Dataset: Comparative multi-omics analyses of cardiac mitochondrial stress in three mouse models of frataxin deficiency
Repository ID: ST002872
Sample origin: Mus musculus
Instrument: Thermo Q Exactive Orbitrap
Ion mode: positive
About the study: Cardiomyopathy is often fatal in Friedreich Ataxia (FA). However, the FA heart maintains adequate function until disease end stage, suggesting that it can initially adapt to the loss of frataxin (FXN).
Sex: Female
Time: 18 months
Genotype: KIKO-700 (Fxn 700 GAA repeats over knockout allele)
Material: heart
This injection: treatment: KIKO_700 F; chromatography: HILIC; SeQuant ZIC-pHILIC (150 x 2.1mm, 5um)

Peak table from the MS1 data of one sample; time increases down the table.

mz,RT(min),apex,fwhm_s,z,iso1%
263.233,8.91,3.6e5,10,-,-
102.091,8.91,1.8e5,21,-,-
103.039,8.91,1.5e5,12,-,-
173.092,8.91,4.4e4,30,-,-
85.028,8.91,3.7e4,12,-,-
344.098,8.93,3.4e5,22,-,-
105.104,8.93,3.2e5,11,-,-
165.054,8.93,2.1e5,18,-,-
343.234,8.93,4.3e4,12,-,-
229.028,8.93,4.3e4,21,-,-
264.050,8.95,2.4e5,26,-,-
462.176,8.95,1.9e5,16,-,-
341.102,8.95,1.4e5,14,-,-
245.180,8.95,1.4e5,7,-,-
758.220,8.95,1.0e5,6,-,-
259.013,8.95,9.9e4,24,-,-
112.076,8.95,4.9e4,20,-,-
101.060,8.95,4.3e4,16,-,-
118.065,8.95,4.1e4,27,-,-
233.167,8.97,3.0e5,11,-,-
212.128,8.97,1.8e5,11,-,-
446.198,8.97,1.4e5,15,-,-
439.091,8.97,1.3e5,21,-,-
499.112,8.97,1.1e5,20,-,-
149.023,8.97,4.0e4,20,-,-
144.102,8.99,1.3e5,25,-,-
232.170,8.99,1.0e5,10,-,-
169.080,8.99,9.9e4,50,-,-
483.134,8.99,5.9e4,19,-,-
246.100,8.99,3.8e4,16,-,-
136.076,9.01,3.1e5,18,-,-
407.127,9.01,1.0e5,6,-,-
226.045,9.01,1.0e5,15,-,-
384.055,9.01,8.4e4,24,-,-
262.030,9.01,5.2e4,20,-,-
131.118,9.01,4.7e4,11,-,-
325.124,9.01,4.1e4,10,-,-
360.075,9.01,3.6e4,12,-,-
318.082,9.01,3.1e4,16,-,-
363.092,9.03,1.3e5,17,-,-
201.087,9.03,1.1e5,9,-,-
180.159,9.03,1.0e5,7,-,-
327.008,9.03,8.2e4,14,-,-
80.049,9.03,8.1e4,10,-,-
119.049,9.03,7.3e4,10,-,-
460.041,9.03,4.4e4,29,-,-
379.080,9.03,4.2e4,9,-,-
426.078,9.03,3.8e4,10,-,-
103.131,9.03,3.0e4,51,-,-
280.070,9.05,3.6e5,20,-,-
245.098,9.05,3.6e5,20,-,-
265.112,9.05,2.3e5,15,-,-
291.191,9.05,1.8e5,7,-,-
319.076,9.05,1.5e5,23,-,-
87.044,9.05,1.1e5,14,-,-
110.060,9.05,1.1e5,19,-,-
139.087,9.07,1.3e5,24,-,-
73.052,9.07,1.3e5,10,-,-
267.113,9.07,1.1e5,20,-,-
684.202,9.07,7.2e4,10,-,-
262.079,9.09,2.7e5,17,-,-
272.126,9.09,1.3e5,14,-,-
151.097,9.09,1.1e5,52,-,-
283.058,9.09,1.1e5,10,-,-
276.155,9.09,1.1e5,10,-,-
194.114,9.09,1.1e5,10,-,-
324.034,9.09,1.1e5,19,-,-
568.420,9.09,9.8e4,15,-,-
244.094,9.09,9.6e4,5,-,-
304.175,9.09,8.2e4,10,-,-
172.170,9.09,7.8e4,4,-,-
201.055,9.09,7.2e4,25,-,-
241.227,9.09,6.8e4,10,-,-
119.061,9.09,6.7e4,21,-,-
261.111,9.09,3.0e4,7,-,-
247.096,9.09,2.7e4,9,-,-
423.115,9.11,1.6e5,15,-,-
244.129,9.11,1.0e5,9,-,-
101.071,9.11,9.8e4,47,-,-
176.092,9.11,8.8e4,46,-,-
116.143,9.11,8.2e4,33,-,-
286.075,9.11,8.2e4,6,-,-
278.124,9.11,7.7e4,9,-,-
192.123,9.11,4.1e4,18,-,-
308.009,9.11,3.7e4,10,-,-
202.108,9.11,3.2e4,41,-,-
194.085,9.14,2.3e5,12,-,-
278.008,9.14,2.0e5,25,-,-
154.005,9.14,1.8e5,34,-,-
124.024,9.14,1.8e5,136,-,-
205.155,9.14,1.6e5,16,-,-
140.037,9.14,1.5e5,15,-,-
225.029,9.14,9.9e4,7,-,-
301.101,9.14,9.4e4,11,-,-
131.163,9.14,8.4e4,61,-,-
384.043,9.14,8.2e4,14,-,-
270.148,9.14,7.9e4,12,-,-
248.036,9.14,7.7e4,19,-,-
150.058,9.14,7.1e4,45,-,-
391.123,9.14,6.4e4,10,-,-
280.005,9.14,6.0e4,15,-,-
122.067,9.16,3.4e5,14,-,-
100.112,9.16,1.9e5,20,-,-
203.223,9.16,1.9e5,36,-,-
122.099,9.16,1.9e5,14,-,-
407.101,9.16,1.8e5,10,-,-
369.154,9.16,1.5e5,14,-,-
122.104,9.16,1.4e5,15,-,-
207.081,9.16,1.1e5,24,-,-
144.982,9.16,9.3e4,38,-,-
179.054,9.16,6.7e4,20,-,-
327.008,9.16,6.0e4,5,-,-
289.096,9.16,5.5e4,7,-,-
181.015,9.16,4.9e4,11,-,-
180.044,9.18,3.6e5,26,-,-
148.078,9.18,2.6e5,26,-,-
228.051,9.18,1.6e5,10,-,-
164.067,9.18,1.5e5,16,-,-
170.970,9.18,1.2e5,15,-,-
157.061,9.18,9.6e4,13,-,-
147.055,9.18,7.1e4,4,-,-
201.124,9.18,6.6e4,11,-,-
183.025,9.18,6.3e4,7,-,-
280.982,9.18,6.2e4,7,-,-
263.055,9.18,6.0e4,9,-,-
137.059,9.18,6.0e4,14,-,-
379.069,9.18,6.0e4,17,-,-
171.076,9.18,5.5e4,6,-,-
552.215,9.18,5.3e4,5,-,-
270.049,9.18,5.2e4,10,-,-
368.030,9.18,2.9e4,11,-,-
139.050,9.20,3.4e5,14,-,-
215.223,9.20,2.8e5,46,1,17
178.107,9.20,1.9e5,13,-,-
158.165,9.20,1.2e5,43,-,-
335.165,9.20,7.9e4,14,-,-
147.081,9.20,7.7e4,28,-,-
315.158,9.20,7.6e4,12,-,-
167.082,9.20,7.2e4,46,-,-
164.070,9.20,6.7e4,21,-,-
200.059,9.20,6.7e4,20,-,-
135.055,9.20,6.5e4,36,-,-
160.097,9.20,5.9e4,42,-,-
223.052,9.20,5.1e4,30,-,-
167.055,9.20,5.1e4,30,-,-
157.134,9.20,5.0e4,48,-,-
171.096,9.22,3.0e5,14,-,-
130.050,9.22,1.6e5,52,-,-
97.076,9.22,8.1e4,75,-,-
190.107,9.22,7.8e4,42,-,-
141.066,9.22,7.8e4,38,-,-
417.150,9.22,7.5e4,10,-,-
186.185,9.22,7.4e4,54,-,-
224.088,9.22,6.4e4,27,-,-
89.071,9.22,6.3e4,46,-,-
98.060,9.22,6.0e4,25,-,-
177.066,9.22,5.9e4,7,-,-
264.093,9.22,5.4e4,19,-,-
286.026,9.22,5.0e4,13,-,-
136.112,9.22,4.7e4,35,-,-
299.990,9.22,4.6e4,12,-,-
610.184,9.22,4.5e4,35,-,-
164.092,9.22,4.4e4,20,-,-
343.066,9.22,4.3e4,13,-,-
164.082,9.22,4.0e4,31,-,-
152.057,9.22,3.8e4,36,-,-
204.098,9.24,1.7e5,15,-,-
203.103,9.24,9.1e4,13,-,-
439.146,9.24,8.5e4,9,-,-
84.081,9.24,8.5e4,32,-,-
147.077,9.24,8.4e4,20,-,-
185.092,9.24,8.2e4,17,-,-
227.223,9.24,6.7e4,21,-,-
199.001,9.24,6.6e4,32,-,-
161.071,9.24,5.3e4,43,-,-
147.169,9.24,4.4e4,36,-,-
431.141,9.24,4.2e4,20,-,-
153.077,9.24,3.6e4,33,-,-
155.118,9.24,3.6e4,36,-,-
178.123,9.24,3.4e4,10,-,-
128.045,9.24,3.3e4,33,-,-
198.168,9.24,3.2e4,35,-,-
420.332,9.24,2.9e4,15,-,-
162.096,9.26,1.3e5,10,-,-
226.048,9.26,6.7e4,34,-,-
116.107,9.26,6.5e4,61,-,-
146.019,9.26,5.3e4,41,-,-
158.081,9.26,5.2e4,47,-,-
112.087,9.26,4.3e4,37,-,-
112.076,9.26,4.1e4,32,-,-
269.161,9.26,4.0e4,9,-,-
153.102,9.26,3.4e4,32,-,-
203.126,9.26,3.4e4,37,-,-
176.071,9.26,2.8e4,33,-,-
197.090,9.28,1.4e5,13,-,-
230.140,9.28,1.1e5,40,-,-
219.145,9.28,8.0e4,13,-,-
324.077,9.28,5.5e4,13,-,-
340.054,9.28,5.1e4,11,-,-
129.139,9.28,4.5e4,19,-,-
